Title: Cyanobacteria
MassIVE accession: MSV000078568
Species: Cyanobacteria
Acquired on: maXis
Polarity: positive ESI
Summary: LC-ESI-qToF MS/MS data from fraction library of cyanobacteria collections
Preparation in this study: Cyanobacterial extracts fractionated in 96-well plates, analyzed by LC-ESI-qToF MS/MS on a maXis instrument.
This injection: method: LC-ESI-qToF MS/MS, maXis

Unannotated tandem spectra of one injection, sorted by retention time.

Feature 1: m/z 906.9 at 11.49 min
(159.0;29)
(160.0;8)
(227.0;100)
(267.1;8)
(293.3;8)
(294.9;17)
(298.7;7)
(334.1;9)
(336.9;8)
(362.9;30)
(368.4;7)
(369.2;7)
(379.9;7)
(430.9;27)
(440.5;7)
(496.9;7)
(498.9;34)
(538.3;7)
(559.1;7)
(566.9;15)
(617.4;8)
(634.9;43)
(635.9;9)
(682.4;8)
(699.4;7)
(702.9;28)
(703.0;8)
(734.8;7)
(770.9;65)
(771.9;12)
(772.9;15)
(840.8;8)
(863.8;7)
(903.6;11)
(904.6;14)
(906.8;14)

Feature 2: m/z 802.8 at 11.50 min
(159.0;23)
(164.9;7)
(168.7;7)
(191.0;8)
(227.0;100)
(227.4;9)
(229.0;7)
(242.9;8)
(264.9;8)
(266.0;7)
(294.9;8)
(295.0;8)
(295.9;8)
(297.0;7)
(322.9;7)
(354.9;11)
(362.9;20)
(364.9;7)
(422.9;8)
(430.9;35)
(431.9;13)
(448.0;7)
(492.5;7)
(492.9;7)
(498.9;16)
(531.9;12)
(534.2;7)
(566.9;7)
(567.9;7)
(598.9;7)
(605.4;7)
(634.9;10)
(666.8;7)
(669.2;8)
(670.2;8)
(770.8;20)

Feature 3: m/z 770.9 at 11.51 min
(138.2;7)
(152.7;8)
(159.0;37)
(174.9;7)
(202.8;7)
(227.0;100)
(228.0;7)
(256.3;7)
(275.8;6)
(289.1;7)
(331.9;7)
(362.9;39)
(369.2;6)
(371.1;6)
(403.1;6)
(405.4;6)
(412.7;7)
(420.9;7)
(430.9;41)
(431.9;10)
(432.9;8)
(469.9;7)
(473.1;6)
(498.9;62)
(560.8;6)
(566.9;37)
(567.9;12)
(569.0;7)
(605.6;6)
(605.9;7)
(634.9;38)
(649.5;8)
(702.9;11)
(734.0;6)
(768.5;6)
(770.7;6)

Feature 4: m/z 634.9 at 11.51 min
(72.7;7)
(102.0;7)
(114.6;11)
(130.0;9)
(140.5;7)
(159.0;48)
(177.0;8)
(227.0;82)
(229.0;7)
(245.6;7)
(254.7;11)
(283.2;7)
(294.6;7)
(294.9;13)
(295.0;7)
(296.9;8)
(310.4;8)
(354.9;10)
(359.1;8)
(362.9;100)
(363.9;6)
(397.3;8)
(402.9;7)
(430.9;53)
(431.9;7)
(432.9;6)
(475.8;10)
(482.5;6)
(493.6;9)
(498.9;19)
(518.6;8)
(520.6;6)
(606.4;6)
(631.4;7)
(631.6;8)
(634.9;10)

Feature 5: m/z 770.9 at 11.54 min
(65.4;7)
(66.1;8)
(108.1;7)
(141.1;7)
(159.0;26)
(160.0;10)
(175.0;7)
(199.1;8)
(203.0;9)
(217.9;7)
(227.0;100)
(234.1;9)
(242.9;8)
(294.9;7)
(296.9;9)
(299.9;7)
(307.2;9)
(308.3;7)
(362.9;9)
(362.9;45)
(363.9;8)
(371.2;7)
(430.9;49)
(482.3;7)
(494.6;7)
(498.9;73)
(499.9;7)
(500.9;10)
(564.9;7)
(566.9;58)
(634.9;39)
(702.9;23)
(722.9;8)
(726.2;8)
(735.2;7)
(770.8;14)

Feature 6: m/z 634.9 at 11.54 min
(53.9;8)
(73.0;8)
(81.2;7)
(83.6;6)
(101.0;7)
(109.2;6)
(145.1;9)
(151.1;8)
(159.0;53)
(161.0;8)
(214.2;6)
(227.0;100)
(228.0;12)
(229.0;9)
(267.2;6)
(282.3;9)
(294.9;7)
(295.1;7)
(299.9;7)
(362.9;46)
(363.9;12)
(430.9;54)
(431.9;6)
(432.9;6)
(434.9;6)
(437.2;6)
(454.2;9)
(468.9;8)
(482.5;7)
(498.9;12)
(499.9;10)
(566.9;7)
(595.5;6)
(631.4;7)
(632.4;11)
(632.6;6)

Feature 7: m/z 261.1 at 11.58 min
(71.9;7)
(102.2;7)
(122.0;9)
(133.4;6)
(135.8;9)
(151.1;7)
(179.0;7)
(181.0;8)
(191.0;7)
(251.7;8)
(259.0;11)
(259.1;6)
(259.3;7)
(261.1;100)

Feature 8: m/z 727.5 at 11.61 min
(159.0;9)
(176.1;8)
(185.2;8)
(227.0;20)
(244.2;8)
(252.9;7)
(320.9;16)
(336.9;6)
(352.9;10)
(362.9;14)
(379.9;7)
(420.9;13)
(438.3;8)
(523.6;7)
(537.2;7)
(558.9;8)
(592.8;8)
(606.8;8)
(610.9;7)
(634.9;8)
(640.5;7)
(642.4;7)
(649.9;10)
(660.8;12)
(681.7;7)
(685.4;100)
(685.7;7)
(686.4;59)
(687.4;20)
(692.0;8)
(724.6;7)
(725.5;7)
(727.5;18)
(727.5;75)
(727.7;8)
(727.8;13)

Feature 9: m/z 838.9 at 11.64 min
(63.7;4)
(97.0;5)
(128.2;5)
(146.1;4)
(159.0;11)
(175.1;4)
(226.4;4)
(227.0;100)
(228.0;6)
(229.0;5)
(237.1;4)
(294.9;6)
(359.5;6)
(362.9;13)
(385.2;6)
(430.9;20)
(431.9;5)
(432.9;5)
(456.2;4)
(494.6;6)
(495.6;4)
(498.9;7)
(560.9;5)
(566.9;19)
(567.9;5)
(568.9;5)
(587.5;5)
(634.9;13)
(634.9;5)
(702.9;16)
(703.5;4)
(703.9;6)
(770.9;9)
(771.8;6)

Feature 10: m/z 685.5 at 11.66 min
(227.0;1)
(685.3;1)
(685.4;100)

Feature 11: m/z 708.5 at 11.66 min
(157.0;6)
(159.0;5)
(173.1;6)
(227.0;10)
(245.8;6)
(291.1;6)
(301.8;5)
(302.1;7)
(307.1;5)
(316.5;5)
(362.9;7)
(371.2;13)
(380.8;6)
(383.1;7)
(404.1;6)
(404.6;6)
(430.9;5)
(432.9;5)
(439.2;21)
(440.1;6)
(495.3;100)
(496.3;33)
(497.3;8)
(498.9;6)
(551.3;38)
(552.3;30)
(553.3;6)
(607.4;17)
(608.4;10)
(622.4;5)
(663.5;44)
(664.5;37)
(665.5;9)
(672.4;5)
(705.5;13)
(708.5;61)

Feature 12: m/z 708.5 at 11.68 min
(159.0;5)
(362.9;6)
(383.1;8)
(384.1;5)
(439.2;28)
(440.2;9)
(495.3;100)
(496.3;40)
(497.3;9)
(551.3;47)
(552.3;17)
(607.4;28)
(608.4;9)
(609.4;4)
(663.5;86)
(664.5;29)
(665.5;11)
(670.5;4)
(708.5;82)

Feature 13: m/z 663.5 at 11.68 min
(159.0;9)
(227.0;17)
(243.2;11)
(253.9;7)
(307.1;7)
(309.3;9)
(327.1;13)
(362.9;15)
(363.9;9)
(366.9;10)
(383.1;38)
(384.1;16)
(385.1;9)
(391.3;8)
(420.9;9)
(427.1;10)
(430.9;12)
(439.1;9)
(439.2;52)
(440.2;35)
(474.9;7)
(495.1;8)
(495.3;100)
(496.3;35)
(524.8;7)
(551.3;24)
(553.3;11)
(594.2;9)
(607.4;33)
(608.4;16)
(609.4;12)
(628.9;8)
(661.4;7)
(661.4;11)
(663.3;9)
(663.5;92)

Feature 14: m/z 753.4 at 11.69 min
(226.9;10)
(228.0;4)
(242.9;4)
(320.9;4)
(362.9;5)
(430.9;6)
(670.6;4)
(685.4;100)
(685.5;6)
(686.4;44)
(687.4;15)
(709.4;25)
(710.4;24)
(711.4;20)
(712.4;13)
(749.5;5)
(750.5;5)
(753.4;15)

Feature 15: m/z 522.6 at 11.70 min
(105.6;3)
(182.0;2)
(184.9;6)
(226.9;3)
(251.1;4)
(253.1;3)
(268.3;3)
(270.3;2)
(270.3;2)
(271.3;2)
(306.4;2)
(359.0;2)
(385.2;2)
(388.9;3)
(389.9;2)
(392.4;2)
(413.0;2)
(417.2;3)
(422.9;2)
(430.9;2)
(436.6;3)
(437.0;3)
(455.3;3)
(481.0;2)
(492.2;2)
(496.6;2)
(502.5;2)
(519.5;3)
(520.6;3)
(522.6;100)
(522.7;3)
(522.9;2)

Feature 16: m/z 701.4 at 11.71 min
(75.4;8)
(95.3;8)
(159.0;52)
(227.0;44)
(229.0;14)
(295.9;7)
(361.9;9)
(362.9;34)
(370.2;6)
(388.9;7)
(429.3;8)
(430.9;100)
(431.9;9)
(433.0;8)
(468.1;7)
(498.9;24)
(499.9;11)
(566.9;16)
(634.9;15)
(643.5;7)
(663.5;7)
(669.5;8)
(685.4;10)
(686.4;7)
(690.5;7)
(692.3;7)
(695.4;7)
(697.8;9)
(698.5;24)
(698.9;13)
(698.9;7)
(699.0;27)
(699.5;12)
(701.1;8)
(701.4;89)
(701.6;9)

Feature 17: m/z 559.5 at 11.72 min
(159.0;9)
(162.9;7)
(257.0;8)
(301.2;9)
(302.2;10)
(337.9;11)
(352.9;5)
(357.2;8)
(362.9;7)
(363.2;8)
(364.9;8)
(420.9;7)
(442.0;8)
(456.4;7)
(473.8;9)
(482.8;7)
(489.0;9)
(491.1;7)
(524.3;8)
(556.3;7)
(556.4;8)
(559.4;34)
(559.5;100)

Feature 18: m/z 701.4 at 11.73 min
(151.1;5)
(159.0;26)
(161.0;6)
(205.2;5)
(227.0;71)
(228.0;15)
(228.9;4)
(243.9;5)
(294.9;9)
(352.2;5)
(362.9;29)
(413.2;6)
(430.9;37)
(431.9;8)
(432.9;8)
(439.2;5)
(445.4;4)
(452.2;4)
(495.3;5)
(498.9;20)
(499.1;4)
(499.9;7)
(519.4;4)
(566.9;14)
(634.9;5)
(669.5;6)
(686.4;5)
(691.0;6)
(698.0;5)
(698.5;47)
(699.0;17)
(699.1;4)
(699.5;22)
(699.8;9)
(701.4;100)
(701.6;6)

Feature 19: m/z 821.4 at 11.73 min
(156.1;4)
(157.1;7)
(161.1;10)
(162.1;7)
(227.0;15)
(294.9;5)
(488.3;6)
(685.4;100)
(686.4;43)
(687.4;15)
(726.5;4)
(819.5;4)
(821.6;4)

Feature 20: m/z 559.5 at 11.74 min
(163.1;6)
(227.0;5)
(270.3;6)
(282.3;6)
(294.9;7)
(296.1;6)
(352.9;5)
(354.9;5)
(360.9;7)
(393.1;7)
(420.9;7)
(422.9;7)
(423.1;6)
(425.1;7)
(471.1;6)
(502.9;9)
(557.2;6)
(557.3;5)
(557.4;5)
(557.4;6)
(559.4;21)
(559.5;100)
(559.6;8)

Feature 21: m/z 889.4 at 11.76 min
(91.0;7)
(159.0;9)
(173.2;10)
(211.3;9)
(225.1;10)
(227.0;100)
(227.1;9)
(227.2;7)
(228.1;8)
(229.1;8)
(229.1;14)
(231.1;9)
(242.9;7)
(244.0;10)
(271.0;8)
(307.1;8)
(352.9;10)
(362.9;21)
(430.9;13)
(430.9;21)
(442.8;9)
(498.9;21)
(540.9;9)
(555.9;8)
(566.9;10)
(573.2;8)
(654.4;9)
(685.4;7)
(686.4;12)
(694.8;7)
(733.5;8)
(741.9;8)
(742.8;7)
(754.5;7)
(846.3;8)
(887.5;9)

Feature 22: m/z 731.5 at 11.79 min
(159.0;6)
(226.9;7)
(430.9;5)
(685.4;8)
(686.4;100)
(687.4;60)
(688.4;19)
(727.5;12)
(728.0;13)
(728.5;6)

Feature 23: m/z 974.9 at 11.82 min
(159.0;23)
(197.1;10)
(226.9;100)
(227.0;8)
(227.9;9)
(295.9;10)
(296.9;8)
(305.2;8)
(308.2;10)
(310.1;7)
(311.3;8)
(314.1;8)
(315.2;10)
(316.2;9)
(336.9;8)
(362.9;41)
(364.9;7)
(379.9;8)
(430.9;29)
(463.9;7)
(498.9;17)
(540.9;7)
(566.8;11)
(566.9;23)
(635.0;8)
(647.9;8)
(702.9;21)
(770.8;21)
(838.8;14)
(839.8;11)
(882.1;8)
(906.8;15)
(910.7;8)
(911.8;8)
(972.7;8)
(974.8;7)

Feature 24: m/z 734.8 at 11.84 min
(56.6;8)
(97.3;9)
(139.2;11)
(159.0;60)
(221.2;8)
(227.0;100)
(228.0;11)
(258.9;10)
(268.2;10)
(291.2;9)
(294.9;13)
(347.2;8)
(362.9;15)
(390.7;12)
(399.8;8)
(430.9;39)
(431.9;13)
(432.9;8)
(441.4;8)
(495.3;8)
(498.9;9)
(516.4;9)
(566.9;16)
(575.4;11)
(634.9;11)
(648.4;9)
(663.4;12)
(665.8;9)
(670.0;8)
(699.0;9)
(699.0;12)
(702.4;8)
(702.9;11)
(734.5;11)
(734.8;10)
(734.8;9)

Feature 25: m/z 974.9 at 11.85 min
(114.7;7)
(146.5;9)
(150.1;8)
(199.1;8)
(227.0;100)
(227.9;13)
(294.9;16)
(309.1;11)
(311.2;7)
(313.2;7)
(315.1;8)
(316.9;7)
(352.9;12)
(362.9;39)
(430.9;30)
(446.9;8)
(498.3;9)
(498.9;18)
(515.9;8)
(566.9;20)
(634.9;27)
(696.3;7)
(702.9;57)
(703.9;15)
(770.9;28)
(773.9;8)
(778.5;7)
(807.2;7)
(838.8;33)
(839.8;16)
(844.8;8)
(906.8;11)
(907.8;8)
(921.8;10)
(941.3;8)
(974.8;8)

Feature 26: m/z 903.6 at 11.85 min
(139.7;6)
(159.0;12)
(219.0;6)
(227.0;100)
(228.0;8)
(241.2;12)
(242.2;7)
(294.9;9)
(320.9;6)
(362.9;27)
(399.2;6)
(430.9;8)
(449.3;7)
(493.1;6)
(494.6;7)
(498.9;19)
(537.2;8)
(538.3;17)
(566.2;8)
(566.9;9)
(625.3;11)
(626.3;6)
(634.9;22)
(639.7;10)
(641.4;6)
(680.0;7)
(702.9;15)
(703.9;6)
(740.9;6)
(770.8;18)
(771.9;8)
(833.8;6)
(865.6;6)
(900.7;10)
(901.6;7)
(903.6;20)

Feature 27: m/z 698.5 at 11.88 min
(130.0;8)
(159.0;28)
(162.1;9)
(207.1;7)
(209.0;7)
(221.3;8)
(227.0;100)
(227.9;7)
(294.9;9)
(301.2;6)
(309.3;7)
(311.3;11)
(327.1;7)
(329.1;7)
(331.4;18)
(362.9;17)
(401.9;6)
(430.9;43)
(431.9;6)
(440.3;8)
(492.8;8)
(498.9;9)
(558.9;7)
(566.9;32)
(634.9;13)
(635.9;7)
(657.3;6)
(669.5;6)
(691.3;7)
(694.5;9)
(696.7;10)
(698.1;7)
(698.3;7)
(698.5;43)
(698.6;8)
(698.8;6)

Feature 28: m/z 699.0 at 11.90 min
(46.0;5)
(71.1;4)
(91.0;5)
(124.0;6)
(159.0;4)
(192.1;7)
(227.0;100)
(228.0;5)
(287.4;6)
(294.9;11)
(305.2;5)
(311.3;8)
(313.2;4)
(362.9;12)
(371.2;5)
(403.0;4)
(405.9;5)
(430.9;42)
(431.9;5)
(462.9;5)
(498.9;18)
(566.9;16)
(579.6;4)
(593.8;6)
(624.9;5)
(629.4;5)
(634.9;11)
(667.9;4)
(685.4;4)
(692.6;7)
(695.6;5)
(696.3;4)
(696.6;8)
(697.5;6)
(698.6;4)
(699.0;16)

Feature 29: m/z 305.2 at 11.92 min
(132.5;6)
(153.1;5)
(186.9;6)
(235.1;6)
(235.1;5)
(247.1;5)
(256.3;6)
(303.1;22)
(303.2;7)
(305.1;5)
(305.2;100)

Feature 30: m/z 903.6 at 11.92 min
(157.0;8)
(166.6;8)
(178.2;8)
(216.9;10)
(227.0;100)
(274.1;9)
(309.3;8)
(315.2;9)
(328.9;8)
(336.9;8)
(355.9;8)
(362.9;32)
(366.9;8)
(411.1;8)
(430.9;37)
(456.9;8)
(485.1;8)
(488.8;9)
(498.9;10)
(503.2;9)
(539.3;8)
(566.9;16)
(607.3;8)
(625.3;14)
(634.9;37)
(635.9;13)
(636.9;8)
(662.4;8)
(702.9;27)
(703.8;10)
(711.2;8)
(770.9;21)
(772.9;9)
(793.8;8)
(795.2;8)
(903.6;33)

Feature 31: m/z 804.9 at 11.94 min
(50.0;9)
(84.4;8)
(88.0;7)
(100.1;11)
(109.1;9)
(146.1;100)
(147.1;8)
(147.1;9)
(159.0;9)
(206.6;7)
(227.0;47)
(294.9;10)
(295.0;8)
(353.8;7)
(362.9;11)
(363.9;8)
(364.9;7)
(430.9;19)
(432.9;8)
(447.9;7)
(461.2;7)
(498.9;21)
(498.9;13)
(500.9;8)
(507.4;8)
(566.9;16)
(581.4;7)
(598.4;9)
(608.6;9)
(634.9;19)
(635.9;14)
(702.9;10)
(761.0;8)
(778.5;10)
(801.7;7)
(804.6;8)

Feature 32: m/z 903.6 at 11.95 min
(72.5;5)
(118.3;5)
(150.6;6)
(159.0;12)
(193.6;5)
(198.5;6)
(227.0;100)
(229.0;6)
(294.9;6)
(316.2;5)
(350.3;5)
(362.9;29)
(397.3;5)
(430.9;15)
(457.4;5)
(465.3;5)
(485.3;4)
(498.9;11)
(503.2;6)
(531.0;5)
(538.2;5)
(566.9;9)
(578.3;5)
(581.0;5)
(591.3;5)
(624.3;5)
(625.3;9)
(626.3;4)
(634.9;19)
(697.1;5)
(702.9;10)
(770.9;20)
(816.5;5)
(884.7;5)
(901.7;5)
(903.6;9)

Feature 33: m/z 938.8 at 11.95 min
(226.2;7)
(227.0;100)
(228.0;7)
(264.9;7)
(277.2;14)
(278.2;8)
(285.1;7)
(291.2;7)
(294.9;10)
(344.3;8)
(351.9;8)
(362.9;15)
(430.9;13)
(446.9;8)
(454.2;10)
(498.9;12)
(515.9;9)
(540.9;8)
(566.9;7)
(582.4;7)
(634.9;11)
(651.4;7)
(667.1;8)
(669.2;7)
(672.4;7)
(698.1;11)
(702.9;12)
(737.6;7)
(770.9;14)
(798.5;8)
(838.8;11)
(882.6;8)
(934.8;7)
(936.6;8)
(936.7;7)
(938.6;8)

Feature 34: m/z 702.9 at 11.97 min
(47.1;4)
(91.0;7)
(96.9;5)
(98.9;5)
(102.7;4)
(159.0;44)
(227.0;77)
(231.2;6)
(291.1;4)
(294.9;13)
(301.2;6)
(309.4;4)
(315.5;4)
(320.9;5)
(361.2;4)
(362.9;28)
(363.9;6)
(379.9;5)
(430.9;100)
(432.9;5)
(494.6;6)
(498.9;18)
(532.6;6)
(548.3;5)
(566.9;11)
(567.9;5)
(663.4;6)
(670.0;5)
(699.0;7)
(699.5;10)
(699.7;4)
(700.0;4)
(700.5;5)
(700.6;6)
(701.0;6)
(702.8;6)

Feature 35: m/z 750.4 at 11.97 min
(135.0;9)
(159.0;24)
(170.6;9)
(226.9;42)
(243.9;7)
(270.3;12)
(306.4;9)
(327.0;11)
(329.3;13)
(356.1;7)
(362.9;15)
(364.9;8)
(406.9;8)
(419.2;9)
(494.5;8)
(494.6;7)
(495.6;17)
(498.9;12)
(508.7;8)
(544.9;9)
(545.4;10)
(658.3;8)
(685.4;32)
(686.4;16)
(707.0;9)
(709.4;100)
(710.4;26)
(711.4;72)
(712.4;31)
(713.3;8)
(746.8;20)
(747.6;9)
(747.9;17)
(748.7;13)
(750.5;13)
(750.6;14)

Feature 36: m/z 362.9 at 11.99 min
(51.8;5)
(81.5;6)
(91.0;5)
(104.8;5)
(153.0;4)
(159.0;99)
(161.1;5)
(177.0;4)
(185.9;5)
(227.0;100)
(227.9;4)
(228.0;5)
(229.0;5)
(252.9;6)
(292.9;4)
(305.2;6)
(321.1;6)
(323.1;4)
(341.9;7)
(351.0;4)
(360.2;4)
(361.2;5)
(361.2;13)
(361.2;6)
(362.7;7)
(363.1;4)
(363.2;11)
(363.2;12)

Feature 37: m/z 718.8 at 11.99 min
(159.0;18)
(175.8;9)
(177.3;9)
(214.3;6)
(216.1;9)
(227.0;49)
(231.2;8)
(237.1;6)
(242.9;7)
(243.9;7)
(269.0;7)
(284.3;6)
(297.2;9)
(315.9;7)
(337.9;7)
(338.3;8)
(343.7;8)
(362.9;13)
(371.2;7)
(380.9;9)
(383.3;7)
(395.2;8)
(430.9;18)
(447.9;8)
(466.5;7)
(498.9;8)
(525.8;9)
(531.3;8)
(601.4;7)
(634.9;8)
(659.2;10)
(686.5;8)
(702.9;7)
(716.5;7)
(716.8;7)
(718.8;100)

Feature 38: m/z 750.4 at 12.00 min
(111.8;10)
(133.1;9)
(159.0;24)
(174.2;9)
(216.9;11)
(226.9;24)
(239.1;10)
(243.9;10)
(245.1;8)
(352.9;10)
(357.1;8)
(362.9;11)
(378.9;11)
(390.9;9)
(411.2;10)
(481.9;8)
(508.6;9)
(653.3;9)
(685.4;25)
(686.4;13)
(687.4;8)
(702.9;11)
(709.4;100)
(710.4;65)
(710.5;8)
(711.4;37)
(712.4;14)
(714.5;9)
(746.6;10)
(746.9;19)
(747.8;25)
(747.9;9)
(748.0;9)
(748.9;11)
(750.5;20)
(750.6;10)

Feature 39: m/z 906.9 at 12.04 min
(112.7;8)
(159.0;9)
(221.6;11)
(227.0;100)
(228.0;13)
(229.0;11)
(298.9;10)
(331.2;8)
(362.9;34)
(430.9;36)
(432.9;8)
(457.0;10)
(498.8;8)
(498.9;24)
(502.9;8)
(508.5;8)
(538.3;13)
(540.3;8)
(565.2;10)
(566.2;10)
(566.9;39)
(567.9;10)
(581.3;9)
(592.9;10)
(600.9;9)
(631.4;9)
(634.9;46)
(695.2;9)
(699.0;9)
(702.9;37)
(703.9;12)
(770.8;38)
(771.8;17)
(897.8;13)
(903.6;27)
(906.8;11)

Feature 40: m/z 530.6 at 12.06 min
(75.4;1)
(115.6;1)
(159.0;7)
(226.8;2)
(227.0;17)
(228.0;1)
(242.5;2)
(258.9;1)
(272.1;1)
(272.7;1)
(277.3;1)
(294.9;1)
(306.1;1)
(313.2;1)
(327.1;1)
(355.5;1)
(362.9;3)
(363.9;2)
(391.4;1)
(392.0;2)
(419.6;2)
(428.2;1)
(430.9;1)
(431.0;1)
(464.3;1)
(495.3;1)
(498.9;2)
(506.4;1)
(523.1;1)
(526.3;2)
(527.4;1)
(528.5;3)
(528.6;2)
(530.4;1)
(530.4;2)
(530.5;100)
